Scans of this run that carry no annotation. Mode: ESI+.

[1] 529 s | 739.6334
strong (>30%): 726.6355 739.6323
medium (5-30%): 59.0624
weak (<5%): 357.2061 359.2221 369.3490 370.3549 523.4706 701.5480 723.6124 726.5531 727.5615

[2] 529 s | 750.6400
strong (>30%): 739.6308 750.6357
medium (5-30%): 369.3513 726.6334
weak (<5%): 88.1139 709.3635 726.5531

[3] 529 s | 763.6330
strong (>30%): 739.6318 750.6335 763.6234
medium (5-30%): 59.0624 184.0726 369.3497 726.6331 750.5522
weak (<5%): 185.0762 370.3535 579.5249 616.1834 705.4998 709.3494 726.6044 739.5085 740.5367 750.7535

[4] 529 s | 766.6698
strong (>30%): 766.6689
medium (5-30%): 88.1130 750.6360 763.6154
weak (<5%): 88.0758 184.0720 369.3484 726.6228 739.6349 750.5643 763.5214 764.2042

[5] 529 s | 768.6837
strong (>30%): 766.6666 768.6815
medium (5-30%): 88.1130
weak (<5%): 89.1160 184.0730 282.2789 369.3488 389.3048 467.3722 495.4082 579.5309 739.6306 750.6254 750.6566 763.5924 763.6232 766.2007 766.5787

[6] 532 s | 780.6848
strong (>30%): 760.5808 780.6823
medium (5-30%): 102.1280 184.0723 760.2218
weak (<5%): 185.0775 369.3530 575.5063 577.5124 597.4883 682.5959 705.4930 721.4694 745.6210 758.1651

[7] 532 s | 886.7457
strong (>30%): 786.5988 851.7111 886.7404
medium (5-30%): 184.0727 573.4853 575.5013 595.4697
weak (<5%): 259.2049 261.2215 569.4536 571.4711 597.4883 599.5015 760.5760 780.5443 780.6835 833.7029 869.7068

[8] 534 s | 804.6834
strong (>30%): 782.5667 804.6823
medium (5-30%): 184.0725 413.2678 414.2689 737.6140 737.7475
weak (<5%): 369.3490 467.3975 565.4742 599.4886 632.6285 723.4905 737.6509 745.4784 782.6744 783.0615 783.5701

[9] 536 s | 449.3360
strong (>30%): 59.0627 165.0891 413.2651 429.3713
medium (5-30%): 205.1243 219.1337 413.2932 429.3325 449.3351
weak (<5%): 149.0989 163.1279 175.1157 176.0811 187.1071 247.1763 301.1338 303.2228 429.2325

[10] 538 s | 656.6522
strong (>30%): 635.6408 656.6488
medium (5-30%): 264.2666 265.2705 266.2733 653.6503
weak (<5%): 253.2764 267.2783 283.2814 383.3148 439.3772 608.6331 617.6298 633.6442 634.6301 638.6454 653.5035 653.5977

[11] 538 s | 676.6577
strong (>30%): 656.6497 658.6466
medium (5-30%): 264.2683 292.2996 635.6428 676.6536
weak (<5%): 265.2687 266.2725 282.2803 439.3807 608.6262 616.1748 638.6366 640.6466 653.6423 654.5552 656.5780 658.5152

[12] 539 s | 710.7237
strong (>30%): 264.2670 632.6301
medium (5-30%): 59.0617 282.2786 411.3416 577.5083 580.5343 614.6205 633.6311 650.6423 688.5956 695.7217
weak (<5%): 341.2077 412.3474 436.3470 651.6431 695.6224 695.6661

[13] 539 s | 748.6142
strong (>30%): 710.5511 748.6075
medium (5-30%): 369.3493 450.3598 632.6302 650.6464 710.6125 710.6997
weak (<5%): 184.0725 264.2672 342.2121 411.3381 437.3532 576.5054 577.5101 633.6350 710.4820 711.5459

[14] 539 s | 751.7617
strong (>30%): 102.1281 710.5539 748.6111 751.7593
medium (5-30%): 369.3485 450.3620 632.6298 650.6360 710.3801 710.7053
weak (<5%): 88.1126 264.2697 432.3507 468.3694 614.6160 633.6411 634.6411 711.3983

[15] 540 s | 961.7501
strong (>30%): 961.7449
medium (5-30%): 926.7291 936.7361 958.7122 958.8014
weak (<5%): 575.5079 577.5149 599.5075 600.5027 603.5300 617.5168 624.5032 629.5483 901.7205 923.7537 941.7008 958.6255 959.7244

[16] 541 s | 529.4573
strong (>30%): 529.4651
medium (5-30%): 165.0894 203.1117 219.1729 235.1700 473.3894 487.4466
weak (<5%): 139.1278 149.0571 163.1172 217.1591 259.1713

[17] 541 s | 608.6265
strong (>30%): 608.6326
medium (5-30%): 268.3000 286.3120 340.3573 529.4618 590.6265
weak (<5%): 95.0955 203.1108 217.1570 219.1707 235.1701 240.2685 259.1718 417.3308 487.4475 529.4895

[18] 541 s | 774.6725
strong (>30%): 734.6252
medium (5-30%): 88.1125 184.0741 435.3481 437.3623 439.3770 489.3931 517.4218 545.4544 573.4862 601.5177 717.5977 734.5726 774.6714
weak (<5%): 463.3756 519.4390 547.4685 608.6373

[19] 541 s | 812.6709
strong (>30%): 184.0724 743.6187 778.6570
medium (5-30%): 491.3375 495.4442 517.4212 521.4543 575.5016 601.5196 627.5350 710.3875 717.5903 734.6258 761.6232 774.6460 774.6812 777.7048 778.5714

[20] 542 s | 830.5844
strong (>30%): 184.0734 812.6140
medium (5-30%): 778.6663
weak (<5%): 185.0768 467.4109 521.4517 549.4882 734.6310 743.6080 743.6309 761.6157 770.5975 774.6465 795.7263 812.4023 812.5172 812.7476 828.0719

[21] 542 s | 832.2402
strong (>30%): 355.0703 832.2371
medium (5-30%): 221.0846 281.0517 299.0622 415.0374 429.0891 503.1079 577.1263
weak (<5%): 239.0952 285.0098 295.1036 341.0186 359.0288 489.0545 815.2126 829.5695 830.7000

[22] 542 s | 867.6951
strong (>30%): 355.0704 867.7041
medium (5-30%): 239.0942 299.0616 359.0280 415.0361 429.0867 832.2388
weak (<5%): 221.0849 225.0422 281.0515 285.0086 341.0199 344.9755 373.0815 418.9934 489.0556 503.1071

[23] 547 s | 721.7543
strong (>30%): 686.5544 686.6368
medium (5-30%): 59.0626 369.3507 370.3543 468.4134 469.4133 721.7496
weak (<5%): 88.1129 317.2112 318.2115 335.2215 440.3794 441.3832 467.4051 580.5352 634.6470 704.5683

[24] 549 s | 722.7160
strong (>30%): 369.3529 696.5895 722.7104
medium (5-30%): 59.0623 293.2107 370.3546 411.3424 423.3452 425.3597 439.3773 449.3616 463.3809 467.4078 495.4381 678.6726 684.6112 696.6431 696.6882

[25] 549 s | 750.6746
strong (>30%): 88.1129 737.5745 737.6129 750.6667
medium (5-30%): 367.2231 368.2296 369.3536 425.3628 463.3745 579.5320 589.5029 709.3859 720.5936 722.6271 722.7097 737.7247 737.7573
weak (<5%): 696.5768

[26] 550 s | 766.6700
strong (>30%): 760.5811 766.6716
medium (5-30%): 88.1128 184.0724 463.3811 465.3907 601.5136 760.6407
weak (<5%): 102.1276 461.3584 489.3918 515.4128 519.4386 573.4821 599.4973 743.6140 750.5588 750.6526

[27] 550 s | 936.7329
strong (>30%): 929.7637 936.7456
medium (5-30%): 575.5011 879.7369 901.7269 919.7344
weak (<5%): 309.2198 597.4812 599.5018 601.5203 602.5170 615.4946 621.4830 630.4829 631.4910 632.4933 645.4872 894.7219

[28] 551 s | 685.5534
strong (>30%): 369.3518 411.3460 412.3505 440.3812 467.4088 468.4130 496.4435 524.4731 646.6476
medium (5-30%): 264.2688 317.2100 370.3526 384.3179 439.3777 495.4402 523.4725 552.5051 646.5667

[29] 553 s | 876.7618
strong (>30%): 856.7154
medium (5-30%): 184.0724 784.5833 841.7238
weak (<5%): 545.4521 559.4686 563.5007 573.4859 577.5153 599.4987 600.5119 603.5339 761.5078 773.5340 791.5492 823.7043 856.5420 856.5879

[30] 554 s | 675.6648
strong (>30%): 360.3516 640.6248
medium (5-30%): 675.6633
weak (<5%): 369.3511 638.5766 642.2778 658.6382 671.5732

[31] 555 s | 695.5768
strong (>30%): 360.3517 640.6260
medium (5-30%): 369.3499 695.5828
weak (<5%): 281.2817 327.2536 580.5349

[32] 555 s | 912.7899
strong (>30%): 601.5176 613.4808 615.4958 877.7263 891.7020 895.7379
medium (5-30%): 277.2166 575.5028 577.5173 597.4874 599.5026 621.4855 856.7420 891.7769
weak (<5%): 285.2206 551.5030 595.4719 600.5048

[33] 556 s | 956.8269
strong (>30%): 575.5010 577.5173 601.5169 603.5337 613.4793 615.4940 877.7221 895.7370 912.7579
medium (5-30%): 88.1126 277.2156 597.4846 599.5032 621.4907 639.4949 657.5068 891.7025 921.7501

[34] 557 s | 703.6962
strong (>30%): 688.5681 703.6951
medium (5-30%): 369.3503 680.6171
weak (<5%): 184.0724 319.2225 320.2287 370.3487 640.6257 671.5709 686.3692 686.5469 688.6442 688.6693

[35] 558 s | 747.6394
strong (>30%): 439.3754 463.3762 519.4388 575.4999 736.6396 747.6328
medium (5-30%): 59.0616 437.3603 465.3903 491.4088 493.4235 524.4734 547.4696 549.4844
weak (<5%): 183.1734 263.2383 521.4559 603.5300

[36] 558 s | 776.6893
strong (>30%): 519.4362 747.6346
medium (5-30%): 88.1126 184.0701 437.3624 439.3779 463.3790 491.4072 523.4738 524.4749 547.4666 575.4955 577.5146 640.6248 736.6354
weak (<5%): 465.3925 473.3522 474.3672

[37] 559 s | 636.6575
strong (>30%): 369.3515 636.6645
medium (5-30%): 147.1162 161.1320 268.3004 368.3888 618.6519
weak (<5%): 133.1009 135.1168 145.1004 175.1490 201.1644 215.1801 217.1912 243.2089 257.2285 282.3148 286.3120

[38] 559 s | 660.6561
strong (>30%): 647.5738
medium (5-30%): 279.2321 369.3521 642.6354 660.6610
weak (<5%): 243.2104 247.2431 264.2691 292.3007 353.2816 359.2988 362.3607 367.3355 371.2963 385.3108 521.4225 535.4465 647.4501

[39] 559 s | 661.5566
strong (>30%): 369.3510 642.6364 647.5771
medium (5-30%): 264.2691 292.2993 293.2107 360.3506 361.3555 362.3544 643.6415 661.5528
weak (<5%): 147.1163 149.1304 161.1327 219.1727 275.1980 280.3032 640.5803

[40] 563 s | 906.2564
strong (>30%): 355.0697 429.0874 906.2542
medium (5-30%): 221.0842 281.0510 299.0617 341.0180 359.0284 503.1067
weak (<5%): 225.0425 239.0949 295.1031 415.0365 489.0544 577.1249 651.1434 889.2312 903.3484

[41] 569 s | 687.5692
strong (>30%): 369.3507 687.5620
medium (5-30%): 319.2260 673.5861
weak (<5%): 147.1158 161.1311 189.1645 215.1774 259.2395 277.2163 287.2724 301.2162 305.2507 317.2083 318.2120 367.3344 663.5690 673.6605

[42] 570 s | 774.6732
strong (>30%): 439.3755 440.3824 468.4108 495.4400 496.4434 713.6467 774.6699
medium (5-30%): 88.1129 467.4089 523.4713 524.4755 713.5809
weak (<5%): 183.1735 184.0722 345.2380 411.3498 518.4908 552.5018

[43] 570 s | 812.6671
strong (>30%): 793.6285 812.6656
medium (5-30%): 184.0722 197.0801 467.4088 789.6729 795.6251
weak (<5%): 177.1631 491.4139 493.4243 495.4428 539.4070 573.4886 575.5148 623.5028 777.6171 789.6152 810.0746

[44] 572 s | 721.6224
strong (>30%): 717.5959 721.6201
medium (5-30%): 59.0627
weak (<5%): 439.3776 461.3552 467.4053 495.4386 523.4694 551.5026 712.6454

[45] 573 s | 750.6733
strong (>30%): 750.6711
medium (5-30%): 88.1134 549.4869 717.5963 721.6218
weak (<5%): 451.3767 453.3920 463.3790 477.3924 479.4080 493.4214 495.4399 505.4249 521.4544 563.4958 577.5172 721.4752

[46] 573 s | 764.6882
strong (>30%): 465.3921 467.4082 493.4236 519.4388 521.4537 547.4700 575.5004 750.6688
medium (5-30%): 102.1286 491.4075 549.4852 721.6198 747.6436 750.5574
weak (<5%): 477.3907 579.5305 717.5948 762.2148

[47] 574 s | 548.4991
strong (>30%): 149.0599 419.3494 475.4115 548.4981
medium (5-30%): 102.1293 107.0499 167.0717 431.0946 464.2949 464.3689 468.3942 531.3159 531.4806
weak (<5%): 88.1145 149.0224 313.2393 464.4363

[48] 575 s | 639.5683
strong (>30%): 369.3521 383.3290 419.3454 475.4113 548.4758
medium (5-30%): 149.0565 149.0710 163.1092 247.2408 403.9947 531.4752 548.2632 548.5123 548.5954 604.5250
weak (<5%): 149.0762 161.1334 337.3127

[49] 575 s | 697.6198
strong (>30%): 383.3313 697.6191
medium (5-30%): 59.0634 312.2983 369.3516 370.3587 419.3485 475.4133 548.5025 548.5590 622.3011 622.3258 639.5048 639.5625 639.6179 656.1746
weak (<5%): 284.2705 639.3068

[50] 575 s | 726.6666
strong (>30%): 726.6571
medium (5-30%): 88.1135 439.3750 453.3929 467.4087 481.4234 509.4547 537.4858 697.6263
weak (<5%): 369.3478 370.3511 383.3192 383.3433 495.4397 523.4668 656.1511 697.5183 724.3242

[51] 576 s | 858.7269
strong (>30%): 808.5833 858.7247
medium (5-30%): 184.0720 549.4868 577.5151 806.5669 806.7121 808.6451 808.6863 808.7219
weak (<5%): 523.4699 547.4673 551.5029 574.4877 575.4996 599.4974 749.5049 775.5360

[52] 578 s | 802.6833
strong (>30%): 769.6296 784.5793 802.6867
medium (5-30%): 184.0727 503.4047 578.5232 579.5232 601.5156 784.7509
weak (<5%): 502.3973 505.4249 507.4364 522.5227 528.4133 529.4149 545.4586 573.4889 785.6616

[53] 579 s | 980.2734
strong (>30%): 980.2724
medium (5-30%): 221.0845 281.0516 299.0623 341.0183 355.0701 415.0376 429.0887 503.1076 963.2487 963.7273
weak (<5%): 225.0427 239.0952 295.1039 359.0291 369.1221 845.6603 977.1277

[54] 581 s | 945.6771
strong (>30%): 910.7870 921.6966 921.7465 940.7359
medium (5-30%): 577.5136 595.4754 601.5207 603.5300 606.5494 621.4861 627.5323 628.5363 641.5080 905.7495 909.7859 923.7636 940.7925
weak (<5%): 605.5444

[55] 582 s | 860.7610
strong (>30%): 549.4851 821.6554
medium (5-30%): 88.1126 575.4985 601.5156 831.7091 843.6984
weak (<5%): 313.2731 547.4675 561.4513 573.4864 577.5126 587.4662 589.4767 603.5321 615.4915 825.6962 831.6501

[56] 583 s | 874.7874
strong (>30%): 871.6735
weak (<5%): 102.1277 601.5106 787.5928 866.7148 868.8781

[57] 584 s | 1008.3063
strong (>30%): 603.5299 920.7643 1008.2999
medium (5-30%): 601.5167 605.5463 885.7805 921.6901
weak (<5%): 575.4990 577.5111 604.5428 620.5333 621.5380 655.4885 757.6221 867.7788 903.7964 921.3035 921.7494

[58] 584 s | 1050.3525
strong (>30%): 1008.2968 1050.3458
medium (5-30%): 88.1133 603.5311 821.6677 822.6549 885.7850 920.7246 920.7614 920.8218 1008.6078 1008.7900
weak (<5%): 920.8698 955.5330 990.8443 1008.6909 1008.8271 1008.8603

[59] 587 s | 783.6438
strong (>30%): 778.6866 783.6407
medium (5-30%): 184.0731 467.4081 479.4072 481.4214 505.4217 507.4375 519.4366 521.4527 533.4563 561.4843 575.5010 577.5179 743.6177
weak (<5%): 495.4395 547.4664 589.5176

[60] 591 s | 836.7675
strong (>30%): 836.7603
medium (5-30%): 88.1133 549.4858 577.5162 824.6671
weak (<5%): 184.0722 523.4709 532.7394 551.5004 563.4637 575.4995 605.5468 804.7100 810.5961 810.6622 810.7396 819.7028 824.7639

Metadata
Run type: pooled QC
Study: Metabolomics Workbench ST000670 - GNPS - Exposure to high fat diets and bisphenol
